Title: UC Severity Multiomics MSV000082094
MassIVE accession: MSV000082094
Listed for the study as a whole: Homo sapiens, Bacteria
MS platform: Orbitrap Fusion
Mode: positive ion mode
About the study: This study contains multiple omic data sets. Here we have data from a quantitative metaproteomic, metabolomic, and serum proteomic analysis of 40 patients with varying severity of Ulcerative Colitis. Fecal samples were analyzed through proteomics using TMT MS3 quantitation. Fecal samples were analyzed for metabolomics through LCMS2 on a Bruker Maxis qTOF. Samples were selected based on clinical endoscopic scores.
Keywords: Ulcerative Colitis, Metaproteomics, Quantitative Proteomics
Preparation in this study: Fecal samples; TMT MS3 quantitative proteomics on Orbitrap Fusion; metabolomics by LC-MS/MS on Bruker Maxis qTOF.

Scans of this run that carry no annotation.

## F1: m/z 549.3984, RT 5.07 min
135.113 | 6 / 158.090 | 6 / 166.084 | 4 / 175.116 | 10 / 176.126 | 4 / 181.105 | 3 / 185.131 | 4 / 218.143 | 3 /
241.189 | 4 / 253.192 | 4 / 297.169 | 4 / 323.169 | 4 / 339.263 | 4 / 386.179 | 4 / 412.716 | 4 / 531.397 | 3 /
532.389 | 4 / 549.400 | 100

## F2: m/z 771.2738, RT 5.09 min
180.102 | 6 / 289.153 | 5 / 291.170 | 6 / 328.079 | 6 / 330.098 | 42 / 331.101 | 6 / 358.095 | 8 / 427.190 | 4 /
453.161 | 14 / 480.127 | 6 / 481.133 | 5 / 627.174 | 4 / 645.181 | 6 / 646.196 | 100 / 647.196 | 32 / 648.207 | 9 /
769.272 | 26 / 771.272 | 5

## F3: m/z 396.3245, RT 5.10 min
98.099 | 3 / 124.082 | 3 / 133.103 | 5 / 135.113 | 3 / 137.054 | 3 / 138.088 | 3 / 180.116 | 3 / 184.117 | 3 /
188.151 | 3 / 209.055 | 3 / 209.134 | 3 / 229.130 | 3 / 251.097 | 3 / 272.123 | 4 / 293.145 | 3 / 297.062 | 3 /
308.075 | 4 / 396.320 | 100

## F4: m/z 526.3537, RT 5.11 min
107.084 | 14 / 169.104 | 11 / 209.134 | 10 / 211.142 | 10 / 213.168 | 11 / 227.177 | 12 / 253.191 | 33 / 254.198 | 19 /
255.208 | 23 / 267.209 | 11 / 281.226 | 9 / 320.240 | 9 / 395.296 | 100 / 396.297 | 21 / 413.306 | 15 / 473.301 | 28 /
474.305 | 13 / 526.350 | 44

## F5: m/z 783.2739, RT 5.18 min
180.099 | 10 / 277.215 | 9 / 328.080 | 32 / 329.088 | 25 / 330.093 | 90 / 331.099 | 15 / 342.097 | 10 / 358.091 | 11 /
359.092 | 11 / 427.180 | 11 / 453.160 | 42 / 454.169 | 15 / 480.122 | 16 / 641.180 | 17 / 642.190 | 14 / 659.203 | 29 /
660.197 | 23 / 783.270 | 100

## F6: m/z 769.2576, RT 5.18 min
166.081 | 11 / 180.101 | 10 / 328.080 | 17 / 329.083 | 8 / 330.094 | 83 / 331.096 | 12 / 358.090 | 22 / 359.091 | 15 /
453.165 | 24 / 454.166 | 15 / 455.169 | 11 / 481.125 | 9 / 627.152 | 12 / 645.158 | 14 / 646.179 | 66 / 647.183 | 29 /
648.183 | 9 / 769.252 | 100

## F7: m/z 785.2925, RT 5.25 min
163.076 | 7 / 166.091 | 8 / 235.148 | 9 / 289.158 | 19 / 291.162 | 10 / 330.093 | 10 / 342.090 | 10 / 344.108 | 10 /
453.179 | 11 / 480.120 | 8 / 495.204 | 12 / 658.186 | 8 / 659.196 | 12 / 660.206 | 100 / 660.281 | 9 / 661.205 | 29 /
662.213 | 15 / 783.269 | 11

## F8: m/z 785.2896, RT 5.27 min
166.084 | 16 / 180.101 | 11 / 277.211 | 7 / 289.150 | 15 / 330.095 | 23 / 331.094 | 9 / 351.165 | 6 / 357.269 | 6 /
358.094 | 12 / 370.122 | 7 / 381.106 | 6 / 453.167 | 15 / 454.175 | 9 / 495.205 | 17 / 658.194 | 12 / 660.204 | 100 /
661.221 | 18 / 783.267 | 29

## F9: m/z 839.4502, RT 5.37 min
166.084 | 8 / 180.059 | 5 / 191.069 | 5 / 257.196 | 5 / 279.143 | 6 / 291.168 | 43 / 292.171 | 20 / 295.141 | 100 /
296.144 | 23 / 298.153 | 5 / 303.170 | 30 / 418.112 | 6 / 420.233 | 11 / 421.215 | 8 / 425.350 | 5 / 429.159 | 4 /
442.208 | 9 / 547.120 | 7

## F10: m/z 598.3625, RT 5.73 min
126.092 | 3 / 180.101 | 100 / 181.104 | 19 / 303.169 | 15 / 304.167 | 6 / 305.178 | 3

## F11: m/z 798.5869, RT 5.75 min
309.256 | 4 / 327.266 | 7 / 337.253 | 4 / 355.260 | 17 / 356.269 | 10 / 373.273 | 66 / 374.277 | 18 / 375.277 | 5 /
391.284 | 100 / 392.287 | 27 / 393.291 | 5 / 413.265 | 42

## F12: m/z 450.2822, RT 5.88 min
145.100 | 4 / 232.133 | 53 / 233.135 | 13 / 250.142 | 100 / 251.145 | 21 / 252.148 | 7 / 269.188 | 4 / 380.261 | 4

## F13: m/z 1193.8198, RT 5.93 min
413.265 | 100 / 414.269 | 29 / 415.271 | 3 / 431.273 | 5 / 803.546 | 70 / 804.552 | 33 / 805.550 | 10

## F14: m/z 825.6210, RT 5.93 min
309.256 | 21 / 310.263 | 6 / 319.241 | 3 / 337.248 | 13 / 355.261 | 32 / 356.271 | 11 / 373.271 | 100 / 374.274 | 24 /
375.279 | 4 / 391.282 | 70 / 392.282 | 20 / 393.294 | 6 / 415.314 | 3 / 417.333 | 7 / 431.236 | 3 / 435.238 | 6 /
605.898 | 3

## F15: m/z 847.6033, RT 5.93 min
137.047 | 6 / 181.088 | 10 / 267.120 | 5 / 301.163 | 6 / 320.170 | 6 / 339.222 | 6 / 373.268 | 9 / 391.290 | 13 /
392.294 | 9 / 413.267 | 100 / 414.268 | 28 / 455.224 | 14 / 457.190 | 8 / 457.242 | 15 / 457.333 | 31 / 458.329 | 7 /
459.186 | 9 / 459.230 | 7

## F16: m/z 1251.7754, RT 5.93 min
408.315 | 5 / 413.262 | 10 / 414.270 | 4 / 471.220 | 100 / 472.222 | 31 / 473.221 | 22 / 474.214 | 4 / 803.527 | 12 /
803.558 | 12 / 804.539 | 13 / 805.536 | 8 / 825.522 | 12 / 826.520 | 7 / 859.555 | 4 / 861.493 | 27 / 862.505 | 14 /
863.480 | 12 / 864.490 | 4

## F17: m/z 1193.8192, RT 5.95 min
413.264 | 100 / 414.268 | 25 / 415.270 | 3 / 803.543 | 72 / 804.548 | 38 / 805.549 | 9

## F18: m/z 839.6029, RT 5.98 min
309.259 | 16 / 337.260 | 7 / 355.263 | 36 / 356.264 | 9 / 373.275 | 100 / 374.278 | 23 / 391.287 | 62 / 392.287 | 16 /
393.283 | 4 / 395.298 | 3 / 413.306 | 7 / 414.308 | 5 / 449.222 | 4 / 449.287 | 4 / 449.321 | 4 / 453.214 | 3

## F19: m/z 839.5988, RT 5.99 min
201.160 | 5 / 209.081 | 4 / 309.258 | 15 / 310.256 | 6 / 337.246 | 6 / 355.259 | 46 / 356.268 | 9 / 357.269 | 6 /
373.269 | 100 / 374.276 | 24 / 375.280 | 6 / 391.280 | 73 / 392.284 | 15 / 395.159 | 4 / 395.282 | 5 / 413.302 | 10 /
431.307 | 7 / 449.284 | 5

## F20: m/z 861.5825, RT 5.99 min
391.282 | 5 / 392.291 | 3 / 413.263 | 70 / 414.267 | 15 / 431.272 | 3 / 432.311 | 3 / 435.233 | 5 / 467.350 | 6 /
469.254 | 5 / 469.289 | 11 / 470.294 | 5 / 471.222 | 15 / 471.303 | 100 / 472.219 | 5 / 472.309 | 28 / 473.290 | 3 /
473.318 | 7 / 489.315 | 3

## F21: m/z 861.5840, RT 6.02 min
145.052 | 5 / 189.093 | 5 / 239.068 | 5 / 395.295 | 11 / 411.250 | 30 / 413.207 | 9 / 413.260 | 53 / 414.259 | 8 /
414.299 | 5 / 433.231 | 5 / 469.236 | 7 / 469.296 | 9 / 471.210 | 7 / 471.310 | 100 / 472.313 | 24 / 473.314 | 10 /
548.297 | 5 / 861.580 | 6

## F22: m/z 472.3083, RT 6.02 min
95.084 | 14 / 105.064 | 19 / 110.103 | 16 / 111.080 | 15 / 155.072 | 13 / 165.091 | 19 / 205.156 | 14 / 229.064 | 21 /
231.132 | 17 / 241.199 | 16 / 259.053 | 13 / 281.158 | 14 / 411.245 | 16 / 412.283 | 12 / 413.267 | 14 / 414.257 | 16 /
456.356 | 12 / 472.311 | 100

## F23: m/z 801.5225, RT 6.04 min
411.248 | 100 / 412.252 | 25 / 413.260 | 16 / 414.263 | 3

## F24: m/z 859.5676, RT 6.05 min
389.269 | 9 / 411.253 | 59 / 412.252 | 7 / 412.266 | 8 / 413.270 | 10 / 432.310 | 8 / 433.228 | 34 / 434.233 | 12 /
469.207 | 100 / 469.284 | 9 / 470.216 | 21 / 471.210 | 43 / 471.302 | 64 / 472.210 | 11 / 472.258 | 7 / 472.306 | 12 /
473.207 | 12 / 473.285 | 11

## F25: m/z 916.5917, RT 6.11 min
339.269 | 3 / 471.346 | 3 / 491.278 | 3 / 492.309 | 100 / 493.313 | 34 / 494.312 | 10 / 508.302 | 10 / 509.309 | 8 /
510.320 | 58 / 511.324 | 12 / 527.315 | 5 / 528.323 | 5

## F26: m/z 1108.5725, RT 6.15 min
127.072 | 4 / 155.068 | 5 / 174.101 | 3 / 205.107 | 6 / 355.168 | 4 / 395.181 | 3 / 445.227 | 3 / 547.349 | 4 /
548.294 | 26 / 549.303 | 18 / 550.309 | 9 / 551.332 | 4 / 559.253 | 3 / 581.240 | 100 / 582.245 | 40 / 583.243 | 6 /
649.174 | 3 / 968.987 | 4

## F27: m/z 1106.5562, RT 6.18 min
97.030 | 7 / 213.113 | 7 / 456.306 | 5 / 523.169 | 5 / 526.309 | 8 / 527.336 | 7 / 546.360 | 8 / 548.297 | 99 /
549.300 | 34 / 550.295 | 9 / 559.253 | 5 / 560.251 | 5 / 569.171 | 7 / 581.241 | 100 / 582.245 | 28 / 583.249 | 7 /
583.393 | 6

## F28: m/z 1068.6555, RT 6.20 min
526.315 | 100 / 527.320 | 28 / 528.319 | 6 / 543.341 | 6 / 548.297 | 79

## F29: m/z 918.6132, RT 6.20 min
155.071 | 6 / 199.095 | 3 / 225.165 | 3 / 263.130 | 4 / 305.125 | 3 / 309.255 | 9 / 327.266 | 4 / 337.258 | 8 /
355.270 | 7 / 356.260 | 5 / 373.269 | 19 / 374.280 | 4 / 526.314 | 100 / 527.319 | 27 / 528.321 | 12 / 548.293 | 7 /
549.303 | 4 / 570.272 | 5

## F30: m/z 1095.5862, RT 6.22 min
239.169 | 3 / 526.305 | 4 / 537.324 | 4 / 548.303 | 4 / 565.284 | 3 / 569.336 | 6 / 570.208 | 4 / 570.276 | 100 /
571.277 | 33 / 572.274 | 5 / 1095.599 | 17

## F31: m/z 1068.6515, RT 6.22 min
208.074 | 4 / 213.105 | 4 / 249.125 | 5 / 341.133 | 4 / 422.207 | 4 / 526.314 | 96 / 527.244 | 4 / 527.318 | 46 /
528.327 | 14 / 529.333 | 6 / 540.333 | 4 / 543.330 | 6 / 545.350 | 5 / 548.295 | 100 / 570.266 | 9 / 571.290 | 4 /
622.197 | 5 / 787.547 | 4

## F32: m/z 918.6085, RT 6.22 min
215.177 | 6 / 253.138 | 4 / 267.101 | 5 / 309.249 | 9 / 337.247 | 17 / 353.194 | 5 / 355.259 | 22 / 356.262 | 13 /
373.270 | 34 / 374.268 | 9 / 395.171 | 5 / 497.270 | 4 / 526.241 | 6 / 526.312 | 100 / 527.315 | 41 / 528.315 | 6 /
548.292 | 14 / 549.296 | 4

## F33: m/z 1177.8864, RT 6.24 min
357.276 | 100 / 358.278 | 24 / 359.281 | 3 / 375.286 | 49 / 376.289 | 14 / 393.298 | 8 / 767.579 | 8 / 785.588 | 68 /
786.590 | 36 / 787.596 | 7

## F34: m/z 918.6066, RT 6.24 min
132.100 | 3 / 309.252 | 7 / 337.250 | 3 / 355.259 | 12 / 356.263 | 5 / 373.277 | 6 / 374.283 | 3 / 492.296 | 4 /
508.305 | 4 / 526.316 | 100 / 527.317 | 31 / 528.321 | 5

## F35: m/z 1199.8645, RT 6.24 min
415.277 | 100 / 416.282 | 25 / 417.287 | 5 / 433.288 | 12 / 434.292 | 5 / 807.569 | 81 / 808.572 | 44 / 809.576 | 10

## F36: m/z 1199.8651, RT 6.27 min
415.277 | 100 / 416.280 | 26 / 417.283 | 4 / 433.287 | 14 / 434.289 | 3 / 807.565 | 81 / 808.569 | 46 / 809.572 | 12

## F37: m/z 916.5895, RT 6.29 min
132.100 | 7 / 325.248 | 5 / 353.247 | 4 / 371.252 | 30 / 372.257 | 8 / 373.267 | 3 / 506.297 | 4 / 508.303 | 4 /
521.342 | 3 / 524.293 | 100 / 525.299 | 36 / 526.311 | 30 / 527.319 | 5

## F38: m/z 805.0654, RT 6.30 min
357.273 | 9 / 358.274 | 4 / 375.282 | 4 / 410.319 | 6 / 413.258 | 16 / 414.262 | 4 / 415.276 | 100 / 416.278 | 16 /
433.286 | 18 / 434.288 | 4

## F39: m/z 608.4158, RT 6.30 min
137.055 | 7 / 167.111 | 6 / 193.120 | 11 / 195.135 | 8 / 209.153 | 6 / 213.093 | 6 / 243.209 | 7 / 275.201 | 6 /
339.265 | 8 / 357.277 | 100 / 358.275 | 40 / 359.277 | 8 / 367.188 | 6 / 384.165 | 7 / 421.767 | 7 / 450.268 | 6 /
467.273 | 10 / 608.420 | 7

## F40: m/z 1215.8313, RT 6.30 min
155.070 | 4 / 177.107 | 3 / 205.101 | 3 / 277.121 | 3 / 357.275 | 5 / 431.133 | 4 / 431.253 | 51 / 433.159 | 4 /
433.246 | 5 / 610.230 | 4 / 689.342 | 4 / 821.499 | 8 / 822.513 | 4 / 823.542 | 100 / 824.537 | 44 / 825.397 | 4 /
825.556 | 15 / 826.568 | 5

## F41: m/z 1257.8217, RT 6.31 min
471.219 | 25 / 471.287 | 5 / 472.224 | 8 / 473.236 | 100 / 473.323 | 4 / 474.239 | 15 / 475.235 | 34 / 476.232 | 5 /
808.572 | 4 / 827.534 | 4 / 829.570 | 3 / 863.518 | 7 / 864.509 | 9 / 865.523 | 25 / 866.523 | 16 / 866.632 | 3 /
867.523 | 7

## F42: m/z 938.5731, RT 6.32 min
277.207 | 5 / 302.154 | 6 / 387.156 | 4 / 413.283 | 7 / 477.230 | 4 / 495.219 | 5 / 508.316 | 4 / 524.296 | 6 /
527.321 | 4 / 543.230 | 4 / 545.345 | 7 / 546.279 | 100 / 547.276 | 37 / 547.350 | 8 / 548.098 | 4 / 548.290 | 70 /
549.302 | 23 / 550.300 | 11

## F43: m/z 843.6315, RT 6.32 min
136.037 | 6 / 137.059 | 5 / 251.114 | 6 / 351.302 | 5 / 355.263 | 7 / 357.274 | 6 / 379.312 | 5 / 395.291 | 12 /
396.293 | 5 / 397.308 | 100 / 398.314 | 29 / 413.266 | 6 / 413.302 | 14 / 415.318 | 75 / 416.319 | 29 / 418.314 | 5 /
449.244 | 8 / 453.271 | 6

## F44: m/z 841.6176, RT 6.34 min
175.149 | 4 / 355.262 | 4 / 357.282 | 5 / 373.276 | 9 / 379.293 | 3 / 395.292 | 7 / 397.310 | 93 / 398.313 | 19 /
399.310 | 7 / 413.300 | 6 / 414.309 | 4 / 415.321 | 100 / 416.325 | 24 / 417.322 | 4 / 449.279 | 4

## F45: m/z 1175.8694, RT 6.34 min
141.053 | 5 / 155.068 | 13 / 168.114 | 7 / 357.276 | 100 / 358.284 | 27 / 373.272 | 10 / 374.274 | 14 / 375.283 | 56 /
376.298 | 6 / 413.270 | 6 / 570.332 | 6 / 765.572 | 6 / 768.587 | 6 / 783.576 | 30 / 784.574 | 19 / 785.600 | 13 /
786.588 | 10 / 787.610 | 8

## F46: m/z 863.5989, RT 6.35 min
397.303 | 10 / 398.307 | 5 / 413.261 | 26 / 414.265 | 4 / 415.318 | 6 / 416.324 | 7 / 435.250 | 5 / 437.246 | 3 /
468.365 | 8 / 469.363 | 5 / 471.222 | 23 / 471.300 | 8 / 472.224 | 7 / 473.222 | 10 / 473.320 | 100 / 474.320 | 35 /
475.324 | 5

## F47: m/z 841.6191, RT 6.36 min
355.259 | 6 / 357.271 | 3 / 373.273 | 5 / 396.295 | 3 / 397.308 | 97 / 398.309 | 23 / 399.315 | 5 / 413.300 | 5 /
415.317 | 100 / 416.318 | 20 / 417.321 | 3 / 433.334 | 3 / 449.282 | 7

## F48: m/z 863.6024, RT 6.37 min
223.144 | 5 / 398.308 | 6 / 399.310 | 6 / 413.266 | 12 / 414.266 | 6 / 415.320 | 9 / 416.311 | 6 / 436.242 | 5 /
468.366 | 8 / 469.363 | 7 / 471.219 | 26 / 471.303 | 10 / 472.220 | 5 / 473.230 | 11 / 473.316 | 100 / 474.229 | 5 /
474.321 | 42 / 475.301 | 6

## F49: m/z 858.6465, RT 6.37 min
123.080 | 7 / 208.080 | 7 / 245.829 | 9 / 302.116 | 7 / 397.307 | 47 / 413.261 | 27 / 414.307 | 7 / 415.319 | 100 /
416.327 | 24 / 435.242 | 17 / 467.294 | 7 / 468.369 | 82 / 469.284 | 7 / 469.368 | 15 / 471.227 | 23 / 471.300 | 11 /
472.225 | 9 / 473.316 | 14

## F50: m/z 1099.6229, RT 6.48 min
97.067 | 5 / 300.123 | 5 / 335.075 | 5 / 365.226 | 6 / 492.311 | 5 / 510.342 | 7 / 513.327 | 5 / 528.343 | 5 /
529.340 | 7 / 568.297 | 5 / 569.296 | 7 / 571.264 | 5 / 571.343 | 8 / 572.291 | 100 / 573.298 | 47 / 574.296 | 7 /
651.467 | 5 / 1099.628 | 18

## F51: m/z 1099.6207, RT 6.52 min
155.069 | 4 / 337.175 | 3 / 510.314 | 5 / 528.326 | 5 / 552.316 | 3 / 568.284 | 4 / 570.279 | 15 / 571.278 | 5 /
572.291 | 100 / 573.294 | 34 / 574.299 | 12 / 1099.607 | 8

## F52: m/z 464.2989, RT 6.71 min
86.059 | 4 / 93.030 | 4 / 113.064 | 3 / 115.963 | 3 / 124.087 | 4 / 132.009 | 5 / 165.091 | 7 / 166.048 | 4 /
169.095 | 3 / 191.068 | 4 / 209.076 | 3 / 232.131 | 38 / 233.138 | 12 / 250.142 | 100 / 251.143 | 17 / 318.175 | 7 /
344.196 | 3 / 351.182 | 5

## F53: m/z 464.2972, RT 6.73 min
91.105 | 3 / 117.071 | 4 / 149.095 | 5 / 165.087 | 4 / 166.048 | 5 / 232.130 | 50 / 233.134 | 9 / 250.139 | 100 /
251.142 | 12 / 260.125 | 3

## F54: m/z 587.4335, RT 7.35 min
124.043 | 8 / 176.116 | 4 / 180.098 | 35 / 181.082 | 6 / 183.064 | 5 / 195.135 | 6 / 293.166 | 5 / 299.132 | 17 /
301.150 | 100 / 303.167 | 73 / 304.168 | 4 / 307.154 | 4 / 307.215 | 5 / 309.138 | 5 / 329.152 | 7 / 351.255 | 5 /
466.233 | 15 / 585.290 | 5

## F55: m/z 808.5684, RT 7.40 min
137.058 | 5 / 163.148 | 4 / 177.131 | 5 / 209.091 | 6 / 261.218 | 5 / 279.230 | 25 / 295.110 | 5 / 304.152 | 5 /
318.172 | 5 / 323.273 | 11 / 330.161 | 4 / 341.284 | 33 / 342.284 | 8 / 494.325 | 100 / 495.328 | 31 / 496.331 | 10 /
512.336 | 25 / 513.338 | 13

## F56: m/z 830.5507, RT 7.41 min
97.063 | 5 / 181.082 | 7 / 195.072 | 5 / 195.102 | 5 / 281.207 | 5 / 315.100 | 6 / 319.219 | 100 / 320.221 | 19 /
321.250 | 5 / 323.108 | 5 / 342.273 | 6 / 376.242 | 5 / 467.336 | 5 / 494.319 | 22 / 495.322 | 9 / 534.315 | 39 /
535.329 | 16 / 536.312 | 6

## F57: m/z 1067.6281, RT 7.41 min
113.059 | 6 / 282.208 | 4 / 311.123 | 4 / 417.198 | 4 / 447.209 | 5 / 494.315 | 5 / 539.286 | 4 / 556.296 | 100 /
557.294 | 39 / 557.374 | 4 / 558.287 | 6 / 1065.474 | 4 / 1065.673 | 4 / 1067.614 | 6

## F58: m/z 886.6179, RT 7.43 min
123.041 | 8 / 250.104 | 6 / 263.201 | 5 / 295.157 | 6 / 323.126 | 4 / 323.263 | 8 / 330.167 | 5 / 341.286 | 10 /
342.293 | 9 / 392.296 | 5 / 427.200 | 5 / 445.237 | 7 / 494.326 | 100 / 495.324 | 34 / 512.331 | 73 / 513.336 | 14 /
514.333 | 7 / 556.300 | 7

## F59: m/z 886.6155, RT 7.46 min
123.004 | 5 / 183.059 | 5 / 341.293 | 10 / 342.285 | 6 / 357.278 | 6 / 410.155 | 5 / 455.213 | 5 / 462.262 | 14 /
477.217 | 5 / 492.294 | 8 / 493.306 | 5 / 494.320 | 100 / 495.323 | 25 / 496.317 | 5 / 510.317 | 24 / 511.325 | 12 /
512.327 | 23 / 513.338 | 16

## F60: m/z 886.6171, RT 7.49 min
225.071 | 10 / 324.266 | 9 / 341.288 | 12 / 342.282 | 7 / 457.341 | 7 / 462.267 | 25 / 463.268 | 20 / 492.309 | 44 /
493.312 | 28 / 494.325 | 94 / 495.332 | 30 / 496.318 | 12 / 499.353 | 10 / 510.323 | 100 / 511.318 | 29 / 512.340 | 33 /
513.334 | 10 / 556.291 | 8

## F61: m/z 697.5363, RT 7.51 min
123.041 | 10 / 137.057 | 15 / 164.081 | 9 / 197.088 | 8 / 207.096 | 10 / 209.076 | 7 / 223.094 | 10 / 237.110 | 7 /
277.131 | 7 / 323.178 | 7 / 323.253 | 100 / 324.257 | 37 / 337.159 | 8 / 337.180 | 8 / 395.169 | 13 / 397.172 | 13 /
397.262 | 7 / 695.387 | 7

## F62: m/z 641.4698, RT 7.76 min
209.072 | 4 / 341.154 | 11 / 343.160 | 6 / 343.217 | 100 / 344.221 | 21 / 639.326 | 4

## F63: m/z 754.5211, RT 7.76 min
123.041 | 11 / 169.043 | 9 / 195.097 | 9 / 209.075 | 9 / 209.113 | 10 / 217.206 | 10 / 221.107 | 12 / 239.121 | 11 /
273.086 | 10 / 321.237 | 20 / 453.202 | 9 / 455.213 | 14 / 456.267 | 100 / 457.203 | 16 / 457.275 | 31 / 590.417 | 12 /
591.411 | 16 / 751.525 | 10

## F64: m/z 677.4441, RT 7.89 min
123.043 | 7 / 149.094 | 7 / 178.093 | 8 / 189.159 | 6 / 205.084 | 7 / 235.134 | 9 / 239.208 | 7 / 251.096 | 8 /
269.135 | 7 / 313.118 | 8 / 357.146 | 8 / 361.148 | 7 / 367.185 | 9 / 369.172 | 7 / 377.223 | 8 / 377.292 | 7 /
451.233 | 14 / 677.446 | 100

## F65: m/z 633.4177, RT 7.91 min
110.108 | 5 / 124.077 | 5 / 162.132 | 6 / 163.152 | 6 / 181.083 | 10 / 185.081 | 5 / 209.076 | 6 / 211.090 | 8 /
213.100 | 5 / 260.161 | 6 / 270.134 | 5 / 301.142 | 5 / 335.196 | 5 / 462.212 | 5 / 574.329 | 7 / 575.409 | 5 /
631.457 | 9 / 633.421 | 100

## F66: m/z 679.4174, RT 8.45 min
123.041 | 7 / 183.065 | 8 / 184.070 | 9 / 191.065 | 9 / 197.076 | 12 / 237.103 | 7 / 238.110 | 7 / 265.097 | 8 /
267.128 | 9 / 293.168 | 8 / 297.136 | 7 / 321.236 | 7 / 351.240 | 7 / 359.212 | 8 / 367.175 | 8 / 369.188 | 7 /
409.248 | 11 / 679.414 | 100

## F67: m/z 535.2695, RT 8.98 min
102.059 | 4 / 109.100 | 4 / 123.045 | 5 / 177.090 | 4 / 193.082 | 7 / 235.095 | 4 / 255.121 | 5 / 281.134 | 4 /
295.160 | 4 / 317.176 | 4 / 423.199 | 4 / 434.236 | 5 / 435.251 | 7 / 447.221 | 6 / 449.260 | 5 / 507.270 | 10 /
508.275 | 4 / 535.268 | 100

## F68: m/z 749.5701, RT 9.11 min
153.053 | 7 / 163.076 | 5 / 165.052 | 5 / 177.156 | 6 / 184.069 | 13 / 193.043 | 8 / 195.139 | 5 / 207.136 | 5 /
215.185 | 5 / 223.093 | 6 / 243.205 | 6 / 253.136 | 6 / 339.268 | 9 / 345.243 | 7 / 351.174 | 7 / 357.274 | 100 /
358.282 | 29 / 419.181 | 5

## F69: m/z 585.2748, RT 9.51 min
137.059 | 7 / 163.077 | 7 / 179.111 | 5 / 181.083 | 6 / 209.076 | 7 / 225.072 | 4 / 237.110 | 4 / 238.107 | 7 /
253.105 | 5 / 255.121 | 6 / 284.118 | 6 / 299.138 | 100 / 300.142 | 23 / 301.151 | 15 / 315.192 | 5 / 325.160 | 4 /
327.140 | 6 / 335.220 | 5

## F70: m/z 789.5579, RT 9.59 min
99.081 | 4 / 137.056 | 8 / 177.081 | 4 / 181.091 | 4 / 184.073 | 21 / 221.123 | 5 / 223.089 | 5 / 255.129 | 7 /
271.110 | 4 / 345.154 | 4 / 357.280 | 12 / 358.275 | 9 / 371.159 | 5 / 399.202 | 5 / 442.223 | 6 / 479.233 | 4 /
594.304 | 4 / 789.561 | 100

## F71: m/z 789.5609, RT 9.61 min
123.043 | 10 / 123.082 | 9 / 123.114 | 4 / 137.052 | 6 / 184.071 | 6 / 223.094 | 7 / 249.147 | 4 / 251.125 | 4 /
255.122 | 4 / 311.139 | 4 / 351.185 | 6 / 357.274 | 10 / 358.286 | 11 / 391.142 | 5 / 501.356 | 4 / 560.385 | 5 /
605.580 | 5 / 789.565 | 100

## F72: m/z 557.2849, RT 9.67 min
181.084 | 60 / 181.117 | 22 / 190.126 | 21 / 195.101 | 17 / 209.077 | 28 / 221.115 | 17 / 236.128 | 100 / 237.120 | 17 /
251.124 | 23 / 252.122 | 22 / 253.133 | 19 / 254.139 | 31 / 276.118 | 26 / 386.234 | 32 / 388.255 | 26 / 391.277 | 59 /
392.285 | 24 / 448.268 | 44

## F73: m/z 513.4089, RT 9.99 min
91.058 | 11 / 123.116 | 13 / 124.046 | 8 / 137.057 | 16 / 139.069 | 8 / 179.071 | 10 / 181.080 | 13 / 195.093 | 7 /
197.078 | 10 / 237.110 | 11 / 269.133 | 10 / 271.114 | 10 / 281.093 | 8 / 281.129 | 7 / 283.119 | 8 / 325.162 | 7 /
367.173 | 7 / 513.409 | 100

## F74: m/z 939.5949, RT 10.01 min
95.053 | 4 / 123.042 | 4 / 239.083 | 5 / 415.173 | 5 / 423.263 | 3 / 472.245 | 5 / 527.315 | 5 / 528.296 | 6 /
529.308 | 3 / 581.224 | 5 / 582.235 | 3 / 584.373 | 3 / 639.312 | 4 / 694.359 | 7 / 750.338 | 3 / 750.420 | 8 /
751.436 | 4 / 939.599 | 100
